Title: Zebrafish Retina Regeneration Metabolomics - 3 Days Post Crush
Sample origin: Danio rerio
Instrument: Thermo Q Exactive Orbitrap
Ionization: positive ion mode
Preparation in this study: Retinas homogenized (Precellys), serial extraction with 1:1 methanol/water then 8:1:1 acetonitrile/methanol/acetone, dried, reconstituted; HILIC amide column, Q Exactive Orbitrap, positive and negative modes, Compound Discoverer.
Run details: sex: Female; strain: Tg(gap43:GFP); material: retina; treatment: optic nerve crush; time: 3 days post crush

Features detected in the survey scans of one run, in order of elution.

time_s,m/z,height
51,335.221,4.8e5
51,107.033,2.9e5
51,239.089,2.8e5
51,100.112,2.5e5
52,216.159,1.3e6
52,140.107,5.4e5
52,343.226,5.3e5
52,189.074,4.2e5
52,95.086,4.0e5
52,199.133,3.8e5
52,333.299,2.7e5
52,185.081,2.6e5
52,90.092,2.1e5
53,221.074,2.6e6
53,396.274,6.9e5
53,401.229,5.8e5
53,200.128,5.5e5
53,223.133,5.3e5
53,185.117,5.3e5
53,214.143,4.0e5
53,138.122,2.9e5
53,125.090,2.6e5
53,140.070,2.3e5
53,305.268,2.3e5
54,291.134,1.8e6
54,155.070,1.1e6
54,227.128,8.4e5
54,167.107,7.3e5
54,111.044,6.3e5
55,138.066,2.1e6
55,107.053,2.0e6
55,245.138,1.8e6
55,123.092,6.1e5
55,171.101,5.5e5
55,211.096,3.8e5
56,282.118,3.3e6
56,156.102,2.0e6
56,359.221,1.8e6
56,132.102,1.7e6
56,142.123,1.5e6
56,203.132,1.4e6
56,197.092,1.3e6
56,417.224,7.0e5
56,172.097,6.8e5
56,107.086,4.9e5
56,251.046,4.8e5
56,323.200,4.7e5
56,267.180,4.2e5
56,377.232,4.1e5
56,230.124,3.7e5
56,221.117,3.6e5
56,233.174,2.0e5
57,135.080,3.4e6
57,125.060,3.2e6
57,360.362,2.0e6
57,357.205,9.4e5
57,102.128,7.3e5
57,116.071,6.0e5
57,202.107,4.1e5
58,74.097,2.6e6
58,177.112,2.3e6
58,178.159,1.9e6
58,270.315,1.3e6
58,148.112,9.4e5
58,125.107,8.4e5
58,162.128,7.1e5
58,164.093,6.4e5
58,340.196,5.3e5
58,109.084,4.3e5
58,178.134,4.1e5
59,168.123,2.8e6
59,367.165,2.8e6
59,146.980,2.5e6
59,356.141,2.2e6
59,129.053,2.1e6
59,279.143,1.4e6
59,186.058,1.2e6
59,328.139,1.1e6
59,136.062,1.0e6
59,288.289,8.8e5
59,350.121,7.4e5
59,190.144,5.7e5
59,173.081,5.5e5
59,156.138,4.5e5
59,316.321,3.3e5
59,297.082,3.2e5
59,123.964,3.0e5
59,158.096,2.8e5
60,195.051,2.9e6
60,107.967,6.4e5
61,476.306,2.0e6
61,520.332,1.2e6
61,236.024,5.9e5
61,114.066,5.9e5
61,356.279,5.4e5
62,158.034,1.6e6
62,309.109,9.5e5
62,139.050,8.4e5
62,460.253,6.7e5
62,330.199,6.2e5
62,157.032,6.0e5
62,105.954,5.5e5
62,83.017,4.6e5
62,560.327,3.9e5
62,789.498,3.4e5
62,322.076,2.9e5
63,127.050,2.9e6
63,301.166,1.1e6
63,103.956,9.6e5
63,101.004,9.0e5
63,121.966,6.5e5
63,265.079,4.7e5
63,564.358,4.6e5
63,78.629,3.7e5
63,87.723,3.0e5
63,203.091,2.4e5
63,145.985,2.0e5
64,121.040,6.9e5
66,303.145,2.7e6
66,116.032,2.1e6
66,218.110,4.6e5
67,330.227,3.6e5
68,81.044,1.9e6
68,120.048,7.0e5
68,349.632,4.7e5
68,110.071,4.6e5
68,123.078,2.9e5
69,71.787,1.6e6
69,214.121,1.2e6
69,72.038,2.8e5
69,388.241,2.7e5
69,91.866,2.5e5
69,173.107,1.6e5
70,123.079,2.4e6
70,178.086,1.1e6
70,394.109,9.5e5
70,123.075,4.2e5
70,286.142,4.0e5
70,349.638,3.4e5
70,635.214,2.5e5
70,299.150,2.3e5
71,81.025,2.2e6
71,325.106,2.6e5
72,287.165,7.6e5
72,287.200,5.7e5
72,287.132,5.2e5
73,131.162,1.2e6
73,416.227,7.3e5
74,182.190,2.1e6
74,79.029,1.2e6
74,150.055,1.0e6
74,406.187,5.8e5
74,285.134,4.0e5
74,87.724,3.1e5
74,287.214,2.9e5
74,87.724,2.1e5
76,82.049,2.7e5
76,197.209,2.6e5
76,87.722,2.0e5
76,181.069,2.0e5
77,81.026,2.1e6
77,288.163,6.1e5
77,284.178,3.1e5
77,177.112,2.1e5
78,228.232,1.2e6
78,236.078,8.6e5
78,287.127,3.0e5
78,87.725,1.8e5
78,257.178,1.7e5
79,205.079,3.0e6
79,250.093,5.5e5
79,296.097,3.0e5
79,287.194,2.2e5
80,282.191,5.4e5
80,150.077,4.5e5
80,311.098,1.9e5
81,107.967,4.9e5
81,358.258,2.5e5
81,197.094,2.3e5
82,204.069,4.4e5
82,367.165,1.8e5
82,207.075,1.7e5
82,130.086,1.7e5
83,79.024,1.4e6
83,273.134,5.1e5
83,165.048,4.6e5
83,317.161,4.1e5
83,287.108,1.5e5
84,317.075,2.9e5
84,146.071,1.7e5
85,295.093,1.4e6
85,250.093,8.3e5
85,230.248,3.9e5
85,192.065,3.4e5
86,169.076,8.0e5
86,301.165,2.0e5
86,282.119,1.7e5
86,124.097,1.5e5
89,266.125,3.3e5
89,327.201,2.8e5
89,298.096,2.6e5
89,197.094,2.3e5
90,287.141,3.2e6
90,79.003,4.8e5
90,113.035,4.2e5
91,116.032,2.2e6
91,344.227,1.2e6
91,309.109,1.5e5
92,84.081,1.9e6
93,81.045,3.0e6
93,123.079,1.4e6
93,127.050,4.0e5
93,173.081,3.7e5
93,287.205,2.6e5
94,150.128,1.9e6
94,388.253,4.9e5
94,79.029,4.6e5
94,287.099,4.2e5
94,287.120,2.5e5
95,287.020,2.8e5
95,286.112,1.5e5
96,290.160,2.5e5
97,81.044,7.7e5
97,100.076,7.7e5
97,110.071,1.7e5
98,287.170,2.6e5
99,180.102,2.9e6
99,272.185,2.2e6
99,120.081,8.6e5
99,188.164,2.9e5
99,348.201,1.6e5
100,150.128,2.1e6
100,133.076,9.4e5
100,188.074,2.6e5
100,432.280,2.6e5
100,172.106,2.3e5
101,244.227,1.7e5
102,181.105,2.9e5
103,126.066,5.0e5
103,126.101,2.4e5
104,168.111,1.9e5
104,180.138,1.5e5
104,246.079,1.5e5
105,252.109,8.9e5
105,214.117,6.2e5
106,80.021,2.1e6
106,139.053,5.2e5
106,208.133,3.8e5
108,190.071,1.6e5
110,79.029,4.2e5
110,195.051,4.0e5
110,223.117,1.5e5
111,185.082,1.5e6
111,247.042,6.2e5
111,111.056,2.1e5
111,128.028,1.9e5
111,155.081,1.7e5
112,180.088,1.7e6
112,193.097,5.1e5
112,476.306,1.8e5
113,186.149,4.6e5
113,204.123,2.1e5
113,376.189,1.5e5
114,116.071,6.4e5
114,237.051,4.1e5
114,171.063,1.9e5
115,334.159,4.2e5
115,124.103,1.7e5
115,119.051,1.7e5
115,328.139,1.6e5
116,214.073,1.9e6
116,193.097,1.8e6
116,175.077,6.4e5
116,338.341,4.0e5
116,233.080,3.3e5
116,212.103,2.6e5
116,322.076,2.0e5
116,356.141,1.9e5
116,161.073,1.8e5
116,198.160,1.7e5
117,348.210,2.7e6
117,209.118,1.6e6
117,157.067,9.4e5
117,101.041,8.3e5
117,309.151,8.0e5
117,315.102,7.5e5
117,118.067,4.1e5
117,149.081,3.4e5
117,314.106,3.4e5
117,127.056,3.3e5
117,319.043,2.9e5
117,231.043,2.6e5
117,324.109,2.5e5
117,75.045,2.0e5
117,145.067,1.6e5
118,310.147,1.7e6
118,192.091,1.6e6
118,293.121,7.0e5
118,122.095,5.5e5
118,122.099,2.6e5
118,318.047,1.6e5
118,100.044,1.5e5
118,184.169,1.5e5
119,156.070,2.2e5
119,142.061,2.2e5
119,239.089,1.9e5
119,242.087,1.6e5
120,245.113,6.8e5
120,158.081,4.7e5
120,314.088,4.1e5
120,245.186,3.4e5
120,253.093,3.0e5
120,292.124,3.0e5
120,241.066,1.6e5
121,174.149,1.4e6
121,174.058,3.0e5
121,313.091,2.0e5
121,201.073,1.7e5
121,214.051,1.6e5
122,238.145,1.7e5
123,162.058,3.4e5
123,176.093,2.4e5
124,146.081,6.6e5
124,126.895,5.8e5
124,222.098,2.3e5
124,115.076,2.2e5
124,189.039,2.2e5
124,336.143,1.7e5
125,236.110,3.7e5
125,122.099,2.6e5
125,338.178,2.1e5
126,287.142,6.2e5
126,150.058,4.2e5
126,235.114,1.8e5
126,351.042,1.6e5
126,190.107,1.5e5
127,192.069,1.2e6
127,144.065,7.8e5
127,124.897,5.5e5
127,152.107,4.7e5
127,360.237,3.5e5
128,103.956,8.9e5
129,154.097,1.3e6
129,105.954,4.1e5
129,173.081,3.8e5
130,186.102,5.5e5
130,204.196,2.1e5
130,357.214,1.5e5
131,86.097,8.2e5
131,121.966,7.2e5
133,172.133,6.0e5
133,271.116,3.0e5
133,152.138,2.9e5
133,137.107,1.7e5
134,171.149,1.8e6
134,168.102,4.0e5
134,158.044,3.2e5
134,192.132,2.7e5
135,123.964,3.8e5
135,186.160,1.6e5
136,158.154,6.1e5
136,287.143,3.8e5
136,113.060,2.3e5
136,134.081,2.2e5
136,353.040,1.8e5
136,281.106,1.8e5
136,247.227,1.6e5
137,164.074,3.5e6
137,147.047,4.9e5
137,220.123,3.6e5
137,132.066,2.8e5
137,282.221,1.6e5
138,161.107,7.3e5
138,104.053,3.4e5
139,143.081,2.4e5
140,119.086,3.1e6
140,124.087,2.8e6
140,220.123,4.9e5
140,324.091,4.0e5
140,222.125,3.6e5
140,98.024,2.5e5
140,136.089,2.3e5
140,166.070,1.7e5
141,147.092,2.6e6
141,246.114,2.6e6
141,178.134,7.6e5
141,137.115,7.6e5
141,123.092,5.3e5
141,219.113,2.1e5
141,228.104,1.6e5
142,91.055,1.1e6
142,245.118,6.3e5
142,202.180,5.4e5
142,287.142,4.3e5
142,221.115,3.6e5
142,346.073,2.9e5
142,461.210,2.4e5
143,100.076,2.4e6
143,202.107,1.9e6
143,125.090,2.1e5
